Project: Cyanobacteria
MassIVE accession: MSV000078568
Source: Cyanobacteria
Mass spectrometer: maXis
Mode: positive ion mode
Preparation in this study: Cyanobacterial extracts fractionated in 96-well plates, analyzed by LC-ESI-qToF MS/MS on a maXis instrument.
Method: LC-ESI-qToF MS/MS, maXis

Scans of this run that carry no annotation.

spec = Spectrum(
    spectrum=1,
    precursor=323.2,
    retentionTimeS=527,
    peaks=[
    (123.0,0.072),
    (137.0,0.066),
    (188.1,0.071),
    (218.6,0.070),
    (237.2,0.071),
    (247.9,0.070),
    (259.1,0.066),
    (266.0,0.067),
    (271.0,0.062),
    (280.2,0.090),
    (321.1,0.157),
    (321.2,0.115),
    (323.2,0.117),
    (323.3,1.000)
]
)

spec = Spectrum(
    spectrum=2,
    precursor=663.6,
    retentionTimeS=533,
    peaks=[
    (86.4,0.084),
    (176.6,0.082),
    (183.0,0.082),
    (193.1,0.079),
    (256.1,0.081),
    (333.2,0.091),
    (335.3,1.000),
    (336.3,0.114),
    (339.3,0.123),
    (351.3,0.381),
    (352.3,0.131),
    (367.3,0.081),
    (519.4,0.081),
    (663.5,0.097)
]
)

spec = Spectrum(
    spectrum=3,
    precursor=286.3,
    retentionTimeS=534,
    peaks=[
    (284.3,1.000),
    (286.3,0.653)
]
)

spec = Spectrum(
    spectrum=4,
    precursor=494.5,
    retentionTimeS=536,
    peaks=[
    (142.3,0.057),
    (154.5,0.078),
    (203.1,0.079),
    (238.6,0.061),
    (265.1,0.066),
    (288.9,0.089),
    (289.9,0.061),
    (462.4,0.066),
    (489.4,0.078),
    (492.4,0.059),
    (492.6,0.136),
    (494.3,0.058),
    (494.3,0.100),
    (494.6,1.000)
]
)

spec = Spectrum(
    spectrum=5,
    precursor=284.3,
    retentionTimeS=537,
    peaks=[
    (62.3,0.032),
    (77.2,0.032),
    (85.1,0.035),
    (152.4,0.034),
    (182.2,0.039),
    (186.9,0.043),
    (197.2,0.037),
    (219.2,0.034),
    (241.7,0.039),
    (249.5,0.035),
    (250.5,0.039),
    (265.3,0.042),
    (268.3,0.048),
    (284.3,1.000)
]
)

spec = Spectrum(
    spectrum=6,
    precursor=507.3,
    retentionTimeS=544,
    peaks=[
    (302.3,0.065),
    (319.2,0.088),
    (322.2,0.096),
    (405.3,0.379),
    (406.3,0.101),
    (407.3,0.076),
    (441.3,0.072),
    (446.3,0.070),
    (465.3,1.000),
    (466.3,0.469),
    (467.3,0.160),
    (483.3,0.081),
    (484.4,0.072),
    (507.3,0.129)
]
)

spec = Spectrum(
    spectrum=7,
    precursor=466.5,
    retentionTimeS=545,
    peaks=[
    (121.1,0.035),
    (146.1,0.059),
    (268.7,0.031),
    (310.9,0.031),
    (319.0,0.031),
    (320.2,0.031),
    (389.2,0.035),
    (395.2,0.035),
    (405.3,0.098),
    (464.3,0.072),
    (464.5,0.031),
    (466.3,0.037),
    (466.5,1.000),
    (466.7,0.033)
]
)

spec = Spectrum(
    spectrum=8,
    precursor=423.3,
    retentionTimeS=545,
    peaks=[
    (195.1,0.060),
    (227.0,0.060),
    (251.2,0.056),
    (288.9,0.249),
    (295.2,0.062),
    (299.2,0.060),
    (306.8,0.060),
    (307.1,0.064),
    (323.2,0.067),
    (338.1,0.062),
    (348.4,0.086),
    (384.3,0.057),
    (423.2,0.113),
    (423.3,1.000)
]
)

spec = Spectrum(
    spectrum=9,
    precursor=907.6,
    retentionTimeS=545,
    peaks=[
    (294.9,0.075),
    (321.2,0.113),
    (322.2,0.077),
    (323.2,0.075),
    (405.3,0.354),
    (406.3,0.097),
    (407.3,0.086),
    (465.3,1.000),
    (466.3,0.284),
    (466.5,0.183),
    (467.3,0.076),
    (483.3,0.083),
    (484.3,0.079),
    (907.7,0.406)
]
)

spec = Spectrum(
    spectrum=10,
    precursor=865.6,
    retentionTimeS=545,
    peaks=[
    (70.9,0.074),
    (226.9,0.071),
    (252.1,0.101),
    (262.9,0.091),
    (335.8,0.077),
    (423.3,1.000),
    (424.3,0.519),
    (425.3,0.072),
    (441.3,0.075),
    (447.3,0.078),
    (509.3,0.069),
    (727.5,0.075),
    (865.6,0.069),
    (865.6,0.069)
]
)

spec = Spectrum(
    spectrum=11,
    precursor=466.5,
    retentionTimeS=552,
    peaks=[
    (235.1,0.013),
    (238.1,0.015),
    (252.4,0.015),
    (266.0,0.019),
    (280.6,0.013),
    (302.2,0.013),
    (317.1,0.013),
    (378.9,0.014),
    (448.2,0.013),
    (463.3,0.043),
    (464.3,0.022),
    (464.8,0.021),
    (466.5,1.000),
    (466.7,0.015)
]
)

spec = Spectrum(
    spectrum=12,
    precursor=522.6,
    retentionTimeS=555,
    peaks=[
    (135.3,0.026),
    (185.1,0.019),
    (213.1,0.020),
    (257.1,0.017),
    (269.2,0.017),
    (309.4,0.018),
    (320.9,0.021),
    (380.3,0.018),
    (389.9,0.021),
    (417.9,0.020),
    (519.4,0.017),
    (520.4,0.021),
    (520.6,0.025),
    (522.6,1.000)
]
)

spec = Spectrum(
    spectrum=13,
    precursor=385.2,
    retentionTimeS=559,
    peaks=[
    (103.0,0.055),
    (219.2,0.064),
    (221.0,0.053),
    (225.5,0.054),
    (251.1,0.060),
    (311.2,0.054),
    (347.1,0.057),
    (361.8,0.056),
    (370.3,0.063),
    (383.3,0.163),
    (385.1,0.055),
    (385.2,1.000),
    (385.3,0.129),
    (385.3,0.077)
]
)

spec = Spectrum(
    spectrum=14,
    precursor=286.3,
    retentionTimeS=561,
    peaks=[
    (95.1,0.039),
    (113.1,0.035),
    (185.3,0.038),
    (220.9,0.093),
    (227.2,0.036),
    (245.9,0.037),
    (255.7,0.051),
    (256.1,0.047),
    (265.3,0.091),
    (268.2,0.036),
    (284.2,0.047),
    (284.3,0.106),
    (286.3,1.000),
    (286.6,0.037)
]
)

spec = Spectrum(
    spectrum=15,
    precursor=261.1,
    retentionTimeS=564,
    peaks=[
    (169.7,0.037),
    (181.9,0.041),
    (190.5,0.038),
    (235.2,0.058),
    (238.6,0.046),
    (242.2,0.036),
    (243.1,0.036),
    (255.1,0.046),
    (258.1,0.037),
    (259.1,0.061),
    (259.1,0.056),
    (259.2,0.041),
    (259.3,0.036),
    (261.1,1.000)
]
)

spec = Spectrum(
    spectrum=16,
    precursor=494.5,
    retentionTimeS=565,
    peaks=[
    (159.0,0.029),
    (175.1,0.030),
    (227.0,0.071),
    (242.3,0.051),
    (288.9,0.078),
    (353.2,0.037),
    (362.9,0.040),
    (453.3,0.028),
    (453.8,0.042),
    (463.3,0.044),
    (492.2,0.030),
    (492.3,0.033),
    (492.6,0.076),
    (494.6,1.000)
]
)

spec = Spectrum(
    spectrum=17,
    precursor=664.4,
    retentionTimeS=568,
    peaks=[
    (146.1,0.091),
    (223.1,0.094),
    (226.9,0.170),
    (287.2,0.100),
    (325.3,0.098),
    (381.3,0.089),
    (430.9,0.089),
    (455.6,0.096),
    (628.4,0.096),
    (653.4,0.153),
    (662.0,0.268),
    (662.5,0.420),
    (664.4,1.000),
    (664.6,0.096)
]
)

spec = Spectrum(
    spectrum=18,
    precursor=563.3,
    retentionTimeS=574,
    peaks=[
    (226.9,0.064),
    (227.0,0.022),
    (288.9,0.021),
    (289.9,0.029),
    (294.9,0.035),
    (327.2,0.023),
    (362.9,0.056),
    (424.9,0.030),
    (430.9,0.046),
    (560.4,0.034),
    (561.3,0.050),
    (561.4,0.045),
    (563.2,0.024),
    (563.3,1.000)
]
)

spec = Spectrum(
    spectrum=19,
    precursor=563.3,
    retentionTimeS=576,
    peaks=[
    (159.0,0.100),
    (189.1,0.038),
    (227.0,0.057),
    (288.9,0.076),
    (294.9,0.038),
    (362.9,0.082),
    (395.3,0.040),
    (430.9,0.053),
    (467.5,0.042),
    (560.3,0.038),
    (560.4,0.040),
    (561.3,0.049),
    (561.4,0.087),
    (563.3,1.000)
]
)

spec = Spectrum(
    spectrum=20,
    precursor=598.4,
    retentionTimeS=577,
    peaks=[
    (210.1,0.056),
    (227.0,0.104),
    (362.9,0.057),
    (531.3,0.051),
    (579.3,0.052),
    (587.4,0.092),
    (587.9,0.052),
    (595.3,0.059),
    (595.4,0.249),
    (595.9,0.203),
    (596.4,0.149),
    (596.4,0.124),
    (598.3,0.073),
    (598.4,1.000)
]
)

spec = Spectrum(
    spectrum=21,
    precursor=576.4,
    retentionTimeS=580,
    peaks=[
    (159.0,0.077),
    (254.6,0.065),
    (284.3,0.049),
    (398.2,0.065),
    (430.8,0.051),
    (439.3,0.060),
    (442.9,0.049),
    (565.4,0.069),
    (565.9,0.053),
    (573.9,0.148),
    (574.3,0.055),
    (574.4,0.095),
    (574.5,0.053),
    (576.4,1.000)
]
)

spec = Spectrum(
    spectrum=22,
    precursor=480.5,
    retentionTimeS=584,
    peaks=[
    (149.1,0.072),
    (169.1,0.075),
    (239.1,0.075),
    (242.3,0.080),
    (265.2,0.072),
    (277.0,0.070),
    (347.2,0.090),
    (352.4,0.090),
    (361.5,0.065),
    (431.9,0.077),
    (469.1,0.067),
    (478.3,0.107),
    (478.5,0.074),
    (480.5,1.000)
]
)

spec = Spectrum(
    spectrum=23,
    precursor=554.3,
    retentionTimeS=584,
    peaks=[
    (190.1,0.085),
    (336.3,0.098),
    (337.9,0.092),
    (367.1,0.089),
    (378.3,0.096),
    (417.7,0.092),
    (417.7,0.104),
    (543.9,0.091),
    (544.4,0.083),
    (551.4,0.339),
    (551.6,0.150),
    (552.3,0.150),
    (552.8,0.098),
    (554.4,1.000)
]
)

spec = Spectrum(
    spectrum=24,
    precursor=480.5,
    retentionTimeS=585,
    peaks=[
    (138.3,0.059),
    (149.0,0.053),
    (206.1,0.055),
    (208.2,0.067),
    (227.0,0.059),
    (228.3,0.050),
    (242.3,0.049),
    (247.8,0.055),
    (273.1,0.054),
    (329.1,0.055),
    (403.7,0.054),
    (477.2,0.058),
    (480.2,0.059),
    (480.6,1.000)
]
)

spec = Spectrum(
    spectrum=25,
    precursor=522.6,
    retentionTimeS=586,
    peaks=[
    (214.2,0.009),
    (240.3,0.010),
    (254.3,0.009),
    (270.3,0.014),
    (271.3,0.011),
    (273.1,0.009),
    (360.8,0.010),
    (489.0,0.011),
    (491.8,0.009),
    (520.6,0.020),
    (522.3,0.010),
    (522.5,0.011),
    (522.5,0.014),
    (522.6,1.000)
]
)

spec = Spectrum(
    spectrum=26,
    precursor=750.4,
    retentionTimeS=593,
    peaks=[
    (201.0,0.101),
    (345.8,0.095),
    (362.9,0.097),
    (406.8,0.095),
    (494.5,0.093),
    (522.2,0.097),
    (683.2,0.109),
    (683.4,0.095),
    (693.4,0.123),
    (695.3,0.123),
    (709.4,1.000),
    (710.4,0.336),
    (711.4,0.852),
    (712.4,0.387)
]
)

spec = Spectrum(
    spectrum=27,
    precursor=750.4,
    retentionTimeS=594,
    peaks=[
    (227.0,0.154),
    (316.2,0.087),
    (362.9,0.169),
    (382.9,0.068),
    (455.3,0.081),
    (523.3,0.066),
    (544.8,0.069),
    (548.9,0.081),
    (709.4,1.000),
    (710.4,0.261),
    (711.4,0.414),
    (712.4,0.238),
    (713.4,0.073),
    (746.9,0.076)
]
)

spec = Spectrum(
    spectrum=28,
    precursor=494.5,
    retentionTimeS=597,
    peaks=[
    (159.0,0.027),
    (183.2,0.019),
    (226.9,0.073),
    (240.2,0.019),
    (242.3,0.020),
    (288.9,0.040),
    (378.8,0.021),
    (437.3,0.022),
    (451.8,0.018),
    (474.3,0.020),
    (477.5,0.019),
    (492.6,0.088),
    (494.4,0.018),
    (494.6,1.000)
]
)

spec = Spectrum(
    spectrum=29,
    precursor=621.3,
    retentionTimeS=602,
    peaks=[
    (144.9,0.122),
    (264.3,0.107),
    (461.2,0.201),
    (505.2,0.186),
    (533.2,0.225),
    (551.0,0.118),
    (561.3,0.229),
    (562.3,0.417),
    (563.3,0.216),
    (588.3,0.133),
    (593.3,0.206),
    (595.4,0.116),
    (619.4,0.225),
    (621.3,1.000)
]
)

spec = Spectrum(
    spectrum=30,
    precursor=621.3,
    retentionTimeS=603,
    peaks=[
    (159.0,0.130),
    (459.2,0.138),
    (460.2,0.120),
    (461.2,0.149),
    (473.2,0.092),
    (533.3,0.186),
    (561.3,0.483),
    (561.3,0.112),
    (562.3,0.213),
    (563.3,0.109),
    (568.5,0.090),
    (593.3,0.112),
    (619.4,0.172),
    (621.3,1.000)
]
)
